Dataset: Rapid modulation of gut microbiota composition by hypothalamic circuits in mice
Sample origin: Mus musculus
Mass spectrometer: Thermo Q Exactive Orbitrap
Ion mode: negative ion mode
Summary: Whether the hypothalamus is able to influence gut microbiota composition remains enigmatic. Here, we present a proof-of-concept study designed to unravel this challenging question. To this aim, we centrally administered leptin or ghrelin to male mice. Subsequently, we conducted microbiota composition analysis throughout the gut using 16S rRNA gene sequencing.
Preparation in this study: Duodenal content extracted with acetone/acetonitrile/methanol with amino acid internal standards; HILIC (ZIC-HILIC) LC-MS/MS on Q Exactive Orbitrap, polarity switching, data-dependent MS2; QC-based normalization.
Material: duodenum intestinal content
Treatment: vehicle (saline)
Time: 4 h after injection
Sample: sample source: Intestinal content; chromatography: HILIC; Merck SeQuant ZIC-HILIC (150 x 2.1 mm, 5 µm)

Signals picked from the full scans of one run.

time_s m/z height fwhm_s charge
1930 316.910 1.8e4 45 -
1933 149.989 4.3e4 42 -
1933 99.927 3.0e4 91 -
1933 253.835 2.5e4 42 -
1933 147.021 2.0e4 23 -
1936 132.993 7.2e5 84 -
1936 146.961 5.8e4 32 -
1936 94.012 2.8e4 49 -
1936 186.043 2.7e4 52 -
1936 236.005 2.4e4 42 -
1936 150.032 2.4e4 23 -
1936 128.931 2.1e4 26 -
1936 113.037 1.9e4 19 -
1939 91.022 3.6e4 33 -
1939 229.937 3.1e4 124 -
1939 204.933 2.7e4 23 -
1943 82.030 2.2e4 52 -
1943 137.968 2.0e4 45 -
1943 161.915 1.8e4 23 -
1946 66.010 4.3e5 16 -
1946 125.930 3.9e5 194 -
1946 229.016 3.2e4 45 -
1949 137.000 6.3e4 26 -
1949 112.983 6.3e4 23 -
1949 155.995 2.6e4 39 -
1949 172.959 2.4e4 29 -
1949 141.021 2.1e4 23 -
1949 62.993 1.7e4 23 -
1952 98.908 2.5e4 65 -
1956 193.855 3.5e4 36 -
1956 137.906 2.5e4 20 -
1956 160.016 1.9e4 16 -
1956 246.982 1.9e4 29 -
1956 358.938 1.6e4 20 -
1959 227.129 2.2e4 23 -
1959 159.973 2.0e4 20 -
1965 182.959 3.0e4 33 -
1965 130.994 1.6e4 23 -
